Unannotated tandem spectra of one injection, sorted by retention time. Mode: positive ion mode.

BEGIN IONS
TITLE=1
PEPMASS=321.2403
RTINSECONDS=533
93.0675 111
99.0823 77
157.9596 87
179.1391 42
185.0453 49
229.0432 52
250.2159 73
261.1497 73
269.2249 63
275.2123 115
283.7761 56
285.1614 101
285.2236 73
288.1338 80
305.2518 178
306.2492 45
315.2214 73
319.2285 139
319.2623 84
321.2381 999
END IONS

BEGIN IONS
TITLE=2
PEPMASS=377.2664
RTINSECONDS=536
95.0870 16
103.0159 14
109.0988 22
112.0259 34
124.0336 12
128.9834 12
131.0025 32
135.0630 12
137.1310 12
147.1189 17
149.0126 28
150.0579 12
151.0154 15
153.0925 13
167.0228 17
169.0114 12
175.1437 20
189.1561 13
206.1243 26
243.1449 20
244.1431 15
247.1356 14
264.2428 13
270.2359 13
287.2344 55
324.1915 14
335.1828 14
337.2051 27
338.2188 24
339.2079 12
352.2744 13
374.2533 16
374.7600 87
375.2625 115
375.7663 17
377.2662 999
END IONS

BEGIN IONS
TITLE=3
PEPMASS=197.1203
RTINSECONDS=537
81.0685 137
83.0478 67
91.0562 64
93.0185 47
93.0673 75
95.0872 179
97.0975 84
100.9890 33
109.0985 257
115.0242 61
121.1037 67
123.1156 285
131.0009 463
133.0982 126
137.0137 75
149.0120 999
155.0792 47
163.1443 67
167.0231 776
175.1492 73
185.0368 95
189.1652 70
197.1192 396
END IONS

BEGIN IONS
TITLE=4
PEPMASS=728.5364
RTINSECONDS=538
112.0291 25
131.0010 58
149.0120 40
197.1200 62
206.1247 64
243.1436 137
263.2352 27
319.1938 55
337.2058 211
338.2078 37
374.2589 999
374.7592 438
375.2607 122
375.7646 24
377.2663 363
378.2685 41
551.3972 432
551.8985 303
552.3995 103
552.9067 29
END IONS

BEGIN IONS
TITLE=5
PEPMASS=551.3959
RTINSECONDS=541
95.0859 34
112.0263 57
126.0217 23
131.0017 87
137.1298 28
149.0145 72
167.0223 24
197.1220 108
206.1255 90
223.0506 36
243.0209 20
243.1432 202
263.2395 49
319.2004 54
337.2086 228
338.2076 69
341.2483 21
355.2133 54
374.2597 999
374.7106 23
374.7593 516
375.2624 121
375.7626 31
393.2203 24
549.3776 37
551.3925 47
END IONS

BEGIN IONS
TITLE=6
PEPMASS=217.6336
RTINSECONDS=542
79.0529 66
81.0710 101
83.0471 35
83.0878 36
86.9760 35
93.0698 44
94.0722 32
95.0845 219
97.1022 34
100.9901 29
107.0866 105
109.1054 24
112.9962 63
123.1197 79
127.1182 36
130.9765 38
131.0016 522
132.9644 45
134.9958 35
136.1189 32
137.1129 32
149.0139 669
150.0182 69
151.1454 28
167.0205 432
168.0271 86
169.1090 46
175.1484 101
191.1772 45
197.1200 485
197.7953 46
198.1188 49
203.8066 36
206.1252 999
207.0607 28
215.1350 74
END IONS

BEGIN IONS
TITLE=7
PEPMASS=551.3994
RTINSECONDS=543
112.0291 27
131.0007 41
149.0131 48
197.1196 35
206.1258 123
243.1453 103
319.1929 41
337.2065 135
374.2592 999
374.7609 422
375.2616 82
376.2534 33
376.7578 21
549.3749 30
551.4000 96
END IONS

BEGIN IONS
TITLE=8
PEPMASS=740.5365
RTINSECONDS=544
149.0139 84
209.1218 153
218.1254 83
223.0596 72
243.1410 86
263.2357 188
335.1654 200
336.1701 124
337.2056 124
337.2583 65
338.2105 59
355.2180 73
374.2652 219
374.7625 358
382.2461 271
382.7489 204
383.2469 578
383.7458 125
384.2442 288
384.7456 116
385.2356 62
386.2579 999
386.7596 399
387.2557 97
409.2005 68
411.1982 67
551.3934 107
560.8824 72
561.3771 83
561.8776 103
563.3988 516
563.8955 369
564.9026 59
565.8951 80
737.4266 59
737.5032 62
END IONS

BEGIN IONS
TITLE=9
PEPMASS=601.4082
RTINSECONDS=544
126.0315 674
135.1164 651
147.9991 550
148.1170 629
149.0924 416
161.1372 842
163.1531 719
165.0902 606
165.1656 505
193.0550 393
193.1593 382
203.1772 550
223.1668 427
229.1926 539
231.2130 584
248.1444 494
257.2171 471
270.1611 416
273.2613 382
297.2501 460
299.1365 685
302.1437 427
325.2516 393
351.3289 460
382.1948 494
386.3268 404
407.3628 954
425.2849 573
504.2728 416
552.3300 539
582.3828 550
583.4042 920
585.8269 416
598.3896 707
599.3882 999
599.4449 528
END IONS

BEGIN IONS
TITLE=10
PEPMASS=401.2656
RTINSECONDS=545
85.0261 30
117.0686 33
129.0165 40
153.1283 29
181.1010 26
183.0640 26
193.2003 33
197.1205 53
207.1771 32
217.1235 22
232.1338 47
247.2538 14
263.2331 26
289.2478 32
311.2023 38
319.1872 21
331.1779 22
337.1793 30
361.3079 25
363.2007 38
374.2643 42
379.6811 25
381.3508 24
393.2306 30
399.1724 30
399.3112 300
401.2701 999
END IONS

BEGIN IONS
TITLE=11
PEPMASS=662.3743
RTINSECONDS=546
97.1003 101
126.0203 105
132.1016 94
143.0822 72
149.1295 112
177.1295 96
182.9991 67
183.1194 72
197.0809 999
208.0716 74
219.1077 85
223.1470 103
231.1001 96
263.1232 92
276.1371 105
288.1265 76
288.7161 78
302.1573 81
311.1996 72
317.2010 76
327.2752 74
328.1892 81
337.2116 81
358.2082 81
376.2226 72
412.2511 90
466.3021 114
483.3131 78
484.3160 72
535.3116 76
659.3197 81
659.3764 123
659.4058 141
659.4618 231
660.4453 76
660.4819 99
END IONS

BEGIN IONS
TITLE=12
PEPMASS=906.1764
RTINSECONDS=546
131.0022 33
149.0134 38
197.1234 38
206.1268 83
243.1424 76
263.2328 40
319.1957 70
337.2043 113
338.2051 38
339.2084 23
355.2107 23
374.2591 999
374.7609 457
375.2628 180
548.3364 20
551.3965 904
551.8979 561
552.4014 212
552.9149 29
553.3983 46
END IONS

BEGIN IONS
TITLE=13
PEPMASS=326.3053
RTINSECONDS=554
80.0590 68
97.0649 68
97.1000 77
111.0839 95
111.1181 77
118.9242 80
131.0770 71
131.9446 104
153.1226 36
163.1468 59
175.1532 77
179.0896 104
191.0286 80
194.1197 68
231.1264 77
232.9991 65
260.1700 62
261.2231 50
278.2208 68
286.3087 56
292.0197 83
307.2155 47
307.2695 77
308.2516 89
308.2901 71
309.3005 59
324.2119 77
326.3023 999
END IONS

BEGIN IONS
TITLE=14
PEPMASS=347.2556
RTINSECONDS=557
119.0874 744
142.1628 399
151.0955 454
151.9893 472
175.1382 472
183.1166 254
207.1306 472
229.9188 399
230.0016 236
232.0975 236
233.1519 454
252.1315 708
259.2419 272
263.2426 418
289.2961 291
291.1066 381
297.0950 309
297.2067 999
303.1792 272
321.1953 509
337.2088 618
340.2148 418
341.7734 345
345.2450 563
END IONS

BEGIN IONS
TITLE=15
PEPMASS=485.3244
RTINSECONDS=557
85.1048 153
95.0887 127
121.0982 101
126.0220 130
128.0571 78
151.1099 81
163.0747 120
189.1222 78
191.0633 78
193.1176 117
199.0226 88
205.1907 120
208.0683 88
222.9835 85
259.1635 114
268.1456 104
289.1810 78
301.1831 78
316.0942 104
366.1760 88
394.7277 88
401.0829 81
407.2859 111
415.3444 81
429.2206 137
440.8510 124
459.8172 78
465.2954 114
467.3260 117
482.2852 94
482.3582 98
483.1518 81
483.2977 225
483.3428 124
483.3888 156
485.3188 999
END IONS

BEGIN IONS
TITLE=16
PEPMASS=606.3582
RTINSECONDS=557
85.0260 43
126.0248 42
135.1165 47
137.0943 51
147.9944 60
149.9996 43
165.0920 999
166.0954 133
174.0572 113
275.2141 44
279.2352 73
303.1787 44
333.2419 48
339.2154 67
345.2558 42
350.3141 43
352.1495 55
361.2361 51
380.1747 43
397.2760 64
425.7220 43
431.3530 47
431.3896 449
432.3988 303
479.3862 48
483.3809 44
562.3626 216
564.3640 77
587.4232 82
588.3298 42
589.4517 64
603.3739 143
603.4157 299
604.2601 50
604.3644 137
604.4145 146
END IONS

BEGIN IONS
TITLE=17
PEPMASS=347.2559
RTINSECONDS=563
99.0421 39
112.0290 79
113.9552 22
121.0330 125
125.1308 29
159.1184 28
167.0263 68
173.1328 29
195.0990 28
221.1566 36
221.2309 49
223.0484 313
231.1424 170
231.2431 26
240.1494 48
241.1326 37
247.2370 51
261.2212 39
277.2472 39
280.2334 28
293.1519 51
307.2228 29
311.1761 26
313.2092 79
318.0391 25
327.2424 52
327.7605 59
328.2935 48
331.2126 91
332.2152 102
336.2617 42
338.2417 39
345.1492 32
345.1852 36
345.2415 36
347.2554 999
END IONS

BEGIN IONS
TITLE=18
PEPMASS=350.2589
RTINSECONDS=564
85.0975 18
90.0138 21
94.0719 19
98.9753 15
99.0209 28
110.1077 15
112.0283 228
112.0784 17
121.0325 65
127.1449 22
131.0056 37
133.0070 17
149.0138 80
153.0033 16
175.0239 15
191.0193 17
193.0354 15
206.1929 20
222.0959 23
223.0475 87
224.0560 32
231.1423 168
295.1945 31
305.2541 27
313.2036 72
313.2773 18
314.2155 19
327.7572 20
331.2165 160
332.2159 16
338.2370 30
348.1098 17
348.2560 103
348.3310 30
350.2589 999
END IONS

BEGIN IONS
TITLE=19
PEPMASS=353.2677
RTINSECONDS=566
79.0534 35
85.1024 35
109.0971 41
112.0274 54
113.1013 41
114.0270 27
121.0301 34
123.1154 25
131.0004 28
149.0137 25
170.1656 25
225.0520 27
232.1391 32
233.1383 27
245.2294 56
251.1923 30
262.2281 26
263.2326 75
265.2757 27
278.1918 28
293.2481 25
295.1889 31
298.1744 30
305.2378 29
309.1931 29
313.1178 38
313.2056 41
329.1513 26
335.2491 38
335.2925 44
341.9053 30
350.7530 35
351.2587 257
351.3374 29
351.7540 48
353.2653 999
END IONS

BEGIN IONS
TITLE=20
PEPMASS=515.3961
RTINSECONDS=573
112.0287 81
121.0345 47
131.0844 35
147.0805 44
189.1353 28
223.0513 73
230.8235 41
231.1452 204
232.1165 29
234.0884 27
240.1449 39
253.1713 34
260.1447 30
262.1483 30
313.2024 64
323.3319 31
331.2155 115
331.6632 30
332.2363 37
349.4097 27
350.2577 999
350.7626 429
351.2603 69
359.2652 73
375.2870 33
387.2393 98
405.2496 69
462.2700 29
480.2859 27
481.2900 64
501.4021 52
512.2437 28
512.2943 70
512.3563 33
513.3136 116
513.3564 285
END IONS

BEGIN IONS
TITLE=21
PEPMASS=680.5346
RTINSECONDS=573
112.0287 25
223.0505 49
231.1390 62
313.1919 41
331.2158 79
337.2017 23
347.2533 74
348.2635 25
349.2472 22
350.1943 56
350.2581 591
350.7632 178
351.2621 69
351.7647 21
352.2632 31
353.2666 999
354.2698 171
369.2267 21
387.2359 35
502.3844 35
512.3884 26
515.3300 29
515.3969 531
515.8539 27
515.8995 294
516.4037 42
549.4070 24
677.4224 60
677.4836 95
678.4361 50
678.4976 41
END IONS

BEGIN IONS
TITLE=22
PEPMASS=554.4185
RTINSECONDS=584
81.0714 23
112.0290 190
115.9657 22
121.0314 35
121.0950 27
131.0044 27
149.0124 41
149.1315 28
175.1538 27
207.1349 45
223.0501 89
244.1513 400
244.8373 20
245.1510 27
266.2222 20
284.2213 21
321.2094 50
322.2204 30
339.2202 215
340.2253 82
357.2234 76
358.2279 21
376.2738 999
376.7771 538
377.2807 126
378.2686 41
395.2471 40
539.3965 22
551.2759 26
551.4152 31
552.3816 27
554.4195 220
END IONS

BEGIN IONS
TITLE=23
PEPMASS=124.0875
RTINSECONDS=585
99.9452 52
124.0863 999
END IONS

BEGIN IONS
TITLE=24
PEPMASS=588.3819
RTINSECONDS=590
89.0612 49
106.0641 84
112.0168 59
119.0870 67
126.0262 50
128.0522 227
149.1358 68
150.0513 54
150.9645 40
174.0603 637
175.0616 148
175.0874 72
176.9977 39
184.0705 39
191.0846 389
205.9961 52
243.0131 40
279.1334 40
279.2459 43
282.8654 57
302.1280 57
307.1206 75
340.2739 49
376.2679 50
398.3068 70
419.3506 45
431.3754 40
447.2334 57
456.8343 50
488.4621 42
568.4059 49
571.4293 53
572.3550 49
585.4213 378
586.4133 184
588.3815 999
END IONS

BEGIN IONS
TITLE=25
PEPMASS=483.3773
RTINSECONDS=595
97.0625 25
121.0993 30
125.9971 45
127.1071 26
129.1401 29
135.1187 24
156.9864 25
163.1142 36
191.1066 36
192.0645 25
198.1310 24
201.1450 27
203.0618 35
203.1439 30
208.0664 31
209.0659 34
211.1311 31
223.1708 34
226.2310 41
261.1874 26
274.1846 29
289.1714 26
294.2529 29
353.0995 31
355.2696 31
355.3083 42
362.3157 26
371.1719 25
384.3337 58
463.2607 35
464.2762 59
480.2871 75
481.2835 73
481.3341 40
481.3701 151
483.3795 999
END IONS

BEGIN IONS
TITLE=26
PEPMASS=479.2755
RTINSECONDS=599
101.0574 77
120.0896 84
123.1169 145
134.1071 90
135.0357 87
141.0897 77
147.0878 93
149.1308 84
153.0560 96
155.0294 96
155.1046 77
157.1034 93
165.1264 100
192.2178 106
199.0671 116
204.1781 100
215.1426 170
219.1036 109
257.0851 87
259.0782 93
264.0993 84
295.1993 84
300.2071 129
302.2438 106
319.2306 84
360.7000 80
365.2309 87
383.2623 109
395.2868 103
459.3456 103
464.2856 125
476.3770 170
477.3105 161
477.3537 254
477.3971 273
479.2786 999
END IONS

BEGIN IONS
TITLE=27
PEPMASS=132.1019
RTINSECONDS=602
86.0965 880
87.0995 96
113.9600 93
115.9681 116
132.1002 999
END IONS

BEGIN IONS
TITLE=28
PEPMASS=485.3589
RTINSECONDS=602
133.0687 25
136.9726 21
138.1355 23
143.1062 25
144.0279 31
151.0745 24
161.1334 24
175.1108 22
176.1039 27
219.1003 34
231.1769 38
235.0557 20
250.1459 23
257.1538 23
271.2197 22
281.1912 27
286.1638 20
297.1358 22
299.2217 36
302.0430 22
310.7186 37
323.1620 33
337.2367 25
367.3009 23
368.1174 45
414.3428 23
446.3976 23
464.2981 66
471.3459 22
481.7381 24
482.3409 22
482.3940 45
482.4370 26
483.3822 278
483.4314 26
485.3630 999
END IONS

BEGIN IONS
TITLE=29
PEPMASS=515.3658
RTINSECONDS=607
95.0844 73
121.0626 57
133.1000 67
155.0167 67
161.1417 73
171.1200 52
175.0704 54
204.0874 94
217.1607 71
234.0877 130
235.0895 52
236.0912 59
242.1617 52
277.2157 52
278.1471 57
279.2279 52
289.1803 78
305.2467 54
316.1422 71
318.2285 63
319.2228 59
340.2290 61
416.3276 61
462.2707 163
463.3546 54
464.2178 86
470.1544 59
494.3612 61
495.3643 157
498.3661 65
499.3268 90
510.2930 67
512.1904 59
512.3056 159
512.3407 111
513.3489 999
END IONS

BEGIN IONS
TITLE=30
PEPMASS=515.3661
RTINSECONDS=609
111.1183 51
113.0951 70
122.1037 59
133.0933 57
141.0099 51
193.1353 63
194.9394 57
214.1647 51
217.1439 55
217.1649 68
232.1227 55
234.0830 182
261.2031 61
267.0493 59
279.1130 65
292.2046 86
299.2558 53
303.2276 57
315.7065 61
339.2826 59
345.7015 59
356.7751 70
361.2213 65
365.2863 68
429.3770 63
443.3430 59
455.2111 94
462.2685 74
480.2115 68
480.2845 55
482.3637 59
486.8253 53
497.3662 149
498.2958 53
513.3550 565
515.3623 999
END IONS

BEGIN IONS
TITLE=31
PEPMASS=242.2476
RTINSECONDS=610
98.1006 130
105.0635 63
111.1168 94
133.0778 97
168.1696 87
176.8982 67
187.1269 117
211.1650 154
224.2393 67
242.2460 999
END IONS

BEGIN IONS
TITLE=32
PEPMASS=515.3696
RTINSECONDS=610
126.0209 120
171.1488 78
176.8354 63
182.1275 57
188.1510 61
191.1879 63
205.1967 65
208.0579 57
227.1542 115
233.1495 57
264.1952 59
287.1913 59
288.1176 63
291.1465 57
299.0535 76
303.2219 59
318.1753 57
337.2505 100
355.2260 61
356.7013 76
371.2479 57
380.2027 94
387.2797 104
393.2515 70
462.2626 81
462.3060 65
471.1830 61
480.2836 126
481.2824 78
497.3148 94
497.4026 63
510.8371 59
512.3254 67
512.3563 67
513.3487 736
515.3668 999
END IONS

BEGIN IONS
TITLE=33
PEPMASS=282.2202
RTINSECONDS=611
97.0965 91
134.0959 191
137.0948 129
141.0710 104
177.9978 79
237.2011 54
245.2334 195
263.2419 145
279.9546 66
282.2234 999
END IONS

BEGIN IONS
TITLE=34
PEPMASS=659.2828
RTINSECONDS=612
140.8842 40
159.1065 44
204.0833 46
205.1253 40
217.1155 41
247.1335 65
248.2031 41
249.1110 40
257.2299 39
280.2358 37
311.2680 41
339.1891 64
347.2480 39
351.2261 37
363.2226 66
405.2876 41
439.1903 39
467.3152 40
517.3798 43
517.4600 37
521.3701 39
557.0750 39
558.9124 48
626.5020 43
639.4511 47
641.4467 37
642.4693 72
656.1918 44
656.3950 87
656.4673 57
656.5333 47
657.2438 39
657.3742 62
657.4692 361
657.5280 116
659.2913 999
END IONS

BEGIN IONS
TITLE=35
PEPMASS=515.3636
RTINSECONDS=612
95.0833 54
135.0799 65
138.0964 58
167.1116 58
174.9901 62
175.1117 62
185.1259 94
187.1478 64
191.1464 58
199.1488 60
207.1002 52
215.1461 54
215.1782 69
217.2028 71
219.1384 50
223.1503 52
245.1557 54
247.1172 58
259.2060 54
263.1690 69
274.1713 58
290.1833 131
300.2884 54
316.9167 56
319.2485 50
387.7769 62
460.2765 58
462.2190 73
462.2580 160
480.2816 115
498.2818 65
500.7464 58
512.2981 60
512.3398 100
513.3524 845
515.3669 999
END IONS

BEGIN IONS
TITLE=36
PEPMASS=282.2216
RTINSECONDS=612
85.0647 93
132.9879 101
134.1006 197
135.1007 135
171.1414 66
172.9157 70
175.1640 70
192.9149 101
215.0582 135
229.1340 101
232.9351 97
248.1373 66
251.9559 120
282.2239 999
END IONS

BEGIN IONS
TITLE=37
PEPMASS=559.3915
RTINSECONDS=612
79.0229 77
81.0655 57
95.0885 75
149.0968 75
160.1235 59
163.1109 93
171.1202 77
181.0787 53
213.1584 63
233.1546 53
235.1741 59
238.9666 59
248.1870 49
280.1506 63
281.2217 55
314.2551 51
329.2794 51
343.2618 89
387.3230 65
391.7537 55
394.2220 71
484.3767 59
503.4152 61
511.3492 113
514.3733 53
521.4302 57
527.4011 51
540.3743 97
540.4065 65
541.3795 53
544.4175 57
556.3701 144
556.4341 51
557.3807 999
557.4527 420
559.3956 885
END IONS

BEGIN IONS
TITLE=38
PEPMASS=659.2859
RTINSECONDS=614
75.0252 31
100.0335 29
114.0501 32
133.0907 39
140.0702 38
142.0781 32
161.1315 34
165.1012 40
235.0688 37
243.1275 33
273.2298 30
292.1564 35
324.1324 33
339.0238 43
347.2594 36
362.2422 40
377.2739 36
485.3581 48
486.3503 46
496.3071 37
523.5307 35
551.3200 39
552.3298 33
577.4078 35
625.4836 30
639.4494 42
655.4026 39
655.5796 33
656.4455 154
656.4917 66
657.3059 42
657.3395 54
657.3804 66
657.4667 497
657.5329 126
659.2859 999
END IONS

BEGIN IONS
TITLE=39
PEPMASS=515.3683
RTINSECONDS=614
103.0501 36
126.0180 21
131.0670 24
141.0654 28
149.1314 58
151.1477 24
163.1443 25
177.0789 23
191.1041 80
202.0956 25
204.0835 33
213.0829 23
225.1261 24
234.0847 23
279.1449 23
281.1680 28
290.1856 65
309.1284 23
338.2577 23
353.1429 22
355.2363 23
360.2432 26
375.7279 25
413.1590 23
415.3171 23
434.3869 33
452.3583 23
462.2820 26
463.2580 24
480.2762 42
485.3658 25
497.3527 41
505.2760 26
512.3881 50
513.3512 999
515.3689 929
END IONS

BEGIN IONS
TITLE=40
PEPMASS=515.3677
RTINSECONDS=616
129.0723 19
191.1044 119
203.1469 18
223.1698 37
234.0875 49
234.1174 38
290.1886 39
313.2228 19
359.2528 22
366.1644 20
373.2799 25
383.2833 20
390.3054 30
462.2687 46
480.2785 32
480.4124 20
481.3109 22
495.3532 33
495.3952 19
497.3662 64
498.3826 19
501.3867 32
512.3205 42
513.3555 884
513.8334 18
515.3696 999
END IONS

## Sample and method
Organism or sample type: Mus musculus
Mass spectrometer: maXis
Preparation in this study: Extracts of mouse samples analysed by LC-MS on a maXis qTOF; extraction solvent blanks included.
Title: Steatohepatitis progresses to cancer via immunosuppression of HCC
